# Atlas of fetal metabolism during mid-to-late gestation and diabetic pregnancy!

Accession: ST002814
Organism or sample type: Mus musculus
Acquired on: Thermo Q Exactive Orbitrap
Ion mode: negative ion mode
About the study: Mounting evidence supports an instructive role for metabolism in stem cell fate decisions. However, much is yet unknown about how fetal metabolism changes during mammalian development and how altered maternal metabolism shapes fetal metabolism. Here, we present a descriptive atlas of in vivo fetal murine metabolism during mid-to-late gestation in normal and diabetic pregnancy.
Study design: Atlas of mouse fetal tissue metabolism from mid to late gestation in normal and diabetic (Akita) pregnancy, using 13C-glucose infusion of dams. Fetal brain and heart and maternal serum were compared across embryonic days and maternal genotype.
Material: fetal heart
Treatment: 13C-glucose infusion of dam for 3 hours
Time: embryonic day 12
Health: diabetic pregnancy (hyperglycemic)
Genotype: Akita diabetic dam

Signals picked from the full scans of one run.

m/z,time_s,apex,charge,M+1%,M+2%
115.9191,746,1.3e5,-,-,-
219.0649,746,9.5e4,-,-,-
245.0223,746,9.1e4,-,-,-
203.0872,746,8.2e4,-,-,-
251.0613,746,6.9e4,-,-,-
287.0379,746,5.9e4,-,-,-
269.0720,746,5.0e4,-,-,-
331.1823,746,4.6e4,1,19,-
433.1426,746,4.0e4,-,-,-
183.0297,746,3.7e4,-,-,-
118.0493,746,3.6e4,-,-,-
347.1597,746,3.6e4,-,-,-
353.1767,746,3.3e4,-,-,-
243.0800,746,3.1e4,-,-,-
241.0849,746,2.8e4,-,-,-
201.0321,746,2.7e4,-,-,-
381.2013,746,2.4e4,-,-,-
160.9338,746,2.2e4,-,-,-
281.0208,746,2.2e4,-,-,-
476.1429,746,2.1e4,-,-,-
269.0599,746,1.9e4,-,-,-
170.0807,746,1.7e4,-,-,-
374.1328,746,1.7e4,-,-,-
281.0297,746,1.7e4,-,-,-
328.0150,746,1.7e4,-,-,-
411.1482,746,1.6e4,-,-,-
116.9192,746,1.5e4,-,-,-
427.1260,746,1.4e4,-,-,-
226.1072,746,1.4e4,-,-,-
285.0149,746,1.3e4,-,-,-
245.0533,746,1.3e4,-,-,-
417.1531,746,1.2e4,-,-,-
303.0116,746,1.1e4,-,-,-
340.1825,746,1.0e4,-,-,-
337.1845,746,9.6e3,-,-,-
230.0746,746,8.8e3,-,-,-
229.0792,749,1.1e5,-,-,-
234.0031,749,7.0e4,-,-,-
319.0620,749,6.4e4,-,-,-
291.0539,749,5.7e4,-,-,-
188.9927,749,5.2e4,-,-,-
285.0368,749,5.1e4,-,-,-
225.9980,749,5.0e4,-,-,-
334.1403,749,4.9e4,-,-,-
356.1846,749,4.6e4,-,-,-
223.0866,749,4.6e4,-,-,-
419.1482,749,3.1e4,-,-,-
145.1154,749,3.0e4,-,-,-
206.0081,749,3.0e4,-,-,-
291.2027,749,2.9e4,-,-,-
145.0918,749,2.8e4,-,-,-
413.1303,749,2.7e4,-,-,-
146.0937,749,2.7e4,-,-,-
100.9320,749,2.6e4,-,-,-
351.1813,749,2.6e4,-,-,-
243.0738,749,2.4e4,-,-,-
293.1747,749,2.1e4,-,-,-
371.1746,749,2.1e4,-,-,-
345.0583,749,2.0e4,-,-,-
139.0054,749,1.9e4,-,-,-
145.0854,749,1.8e4,-,-,-
267.0353,749,1.8e4,-,-,-
453.1235,749,1.7e4,-,-,-
397.1662,749,1.6e4,-,-,-
278.9194,749,1.4e4,-,-,-
233.1017,749,1.4e4,-,-,-
135.0282,749,1.3e4,-,-,-
247.0447,749,1.2e4,-,-,-
343.0329,749,1.2e4,-,-,-
164.0336,749,1.1e4,-,-,-
459.1403,749,1.1e4,-,-,-
246.0225,749,1.1e4,-,-,-
449.1062,749,1.1e4,-,-,-
301.0640,749,1.0e4,-,-,-
389.0220,749,1.0e4,-,-,-
307.0276,749,1.0e4,-,-,-
349.0296,749,9.7e3,-,-,-
165.0628,749,9.6e3,-,-,-
132.9655,749,8.7e3,-,-,-
252.0138,752,6.5e4,-,-,-
233.0290,752,2.6e4,-,-,-
309.0516,752,2.0e4,-,-,-
190.0128,752,1.7e4,-,-,-
205.0851,752,1.3e4,-,-,-
216.0496,752,1.2e4,-,-,-
252.0804,752,1.0e4,-,-,-
310.0045,752,9.8e3,-,-,-
302.0505,755,1.7e5,1,12,-
342.0426,755,1.6e5,1,15,-
94.9914,755,9.0e4,-,-,-
159.5259,755,6.7e4,-,-,-
364.0246,755,4.3e4,-,-,-
182.9471,755,2.9e4,-,-,-
440.0196,755,2.3e4,-,-,-
240.0503,755,1.4e4,-,-,-
418.0376,755,1.3e4,-,-,-
289.0573,755,1.1e4,-,-,-
244.1649,755,1.0e4,-,-,-
155.0082,755,1.0e4,-,-,-
189.0392,755,9.8e3,-,-,-
138.9859,759,4.1e4,-,-,-
182.9809,759,2.5e4,-,-,-
258.9198,759,2.4e4,-,-,-
276.9308,759,1.9e4,-,-,-
265.0441,759,1.7e4,-,-,-
306.1658,759,1.7e4,-,-,-
182.9421,759,1.4e4,-,-,-
386.0062,759,1.1e4,-,-,-
242.1022,759,8.7e3,-,-,-
241.9931,762,1.6e4,-,-,-
137.9895,762,1.2e4,-,-,-
237.9064,762,9.4e3,-,-,-
164.9823,765,3.3e4,-,-,-
391.0005,765,1.1e4,-,-,-
199.9523,765,9.1e3,-,-,-
198.9528,769,8.3e4,-,-,-
126.0544,769,1.1e4,-,-,-
341.1902,772,4.0e4,-,-,-
163.9859,772,1.7e4,-,-,-
242.9601,772,1.3e4,-,-,-
363.1722,772,1.2e4,-,-,-
369.1962,779,1.6e5,1,12,-
94.9914,779,1.1e5,-,-,-
347.2144,779,1.0e5,1,14,-
293.0620,779,9.6e4,-,-,-
384.1906,779,8.7e4,1,18,-
271.0802,779,8.2e4,-,-,-
225.9979,779,7.4e4,-,-,-
182.0081,779,6.5e4,-,-,-
178.0582,779,6.2e4,-,-,-
301.0493,779,6.1e4,-,-,-
225.0027,779,5.9e4,-,-,-
257.0856,779,5.6e4,-,-,-
174.1003,779,4.8e4,-,-,-
362.1463,779,4.2e4,-,-,-
295.0322,779,3.8e4,-,-,-
211.0588,779,2.7e4,-,-,-
521.3249,779,2.5e4,-,-,-
112.9357,779,2.2e4,-,-,-
467.1731,779,2.1e4,-,-,-
335.0247,779,1.9e4,-,-,-
295.0411,779,1.5e4,-,-,-
331.0086,779,1.3e4,-,-,-
489.1552,779,1.3e4,-,-,-
475.1607,779,1.3e4,-,-,-
385.1604,779,1.2e4,-,-,-
384.1281,779,1.1e4,-,-,-
317.0229,779,1.1e4,-,-,-
377.0357,779,1.0e4,-,-,-
580.2829,779,9.2e3,-,-,-
315.0314,779,8.8e3,-,-,-
391.0385,779,8.7e3,-,-,-
235.0776,783,1.2e5,1,7,-
279.0675,783,7.7e4,-,-,-
229.0605,783,6.4e4,-,-,-
391.1781,783,4.5e4,-,-,-
213.0830,783,4.5e4,-,-,-
315.0436,783,4.0e4,-,-,-
253.0752,783,3.4e4,-,-,-
173.1270,783,2.9e4,-,-,-
251.0930,783,2.6e4,-,-,-
173.1107,783,2.5e4,-,-,-
445.1910,783,2.1e4,-,-,-
173.0951,783,2.0e4,-,-,-
104.9985,783,1.6e4,-,-,-
319.0470,783,1.5e4,-,-,-
373.0642,783,1.5e4,-,-,-
224.0186,783,1.3e4,-,-,-
309.0268,783,1.3e4,-,-,-
251.0515,783,1.2e4,-,-,-
365.1901,783,1.0e4,-,-,-
273.0751,783,9.3e3,-,-,-
329.0701,783,9.1e3,-,-,-
222.0832,783,8.7e3,-,-,-
156.0762,786,2.3e4,-,-,-
173.0767,786,2.1e4,-,-,-
261.0029,786,1.2e4,-,-,-
504.1488,786,9.4e3,-,-,-
407.1421,786,8.6e3,-,-,-
182.9554,789,7.2e4,-,-,-
209.0077,789,6.1e4,-,-,-
196.9745,789,2.4e4,-,-,-
184.9525,789,1.8e4,-,-,-
341.0416,789,1.3e4,-,-,-
123.9448,789,1.2e4,-,-,-
385.0311,789,1.0e4,-,-,-
184.9939,789,8.6e3,-,-,-
317.8724,793,2.7e4,-,-,-
160.9680,793,2.1e4,-,-,-
337.0257,793,1.6e4,-,-,-
184.9364,796,1.7e4,-,-,-
153.0653,796,1.6e4,-,-,-
197.9564,799,2.1e4,-,-,-
206.0081,799,1.1e4,-,-,-
94.9914,803,1.3e5,-,-,-
182.9365,803,6.8e4,-,-,-
182.8980,803,3.6e4,-,-,-
182.9267,803,1.7e4,-,-,-
219.9385,803,1.3e4,-,-,-
252.9979,803,9.5e3,-,-,-
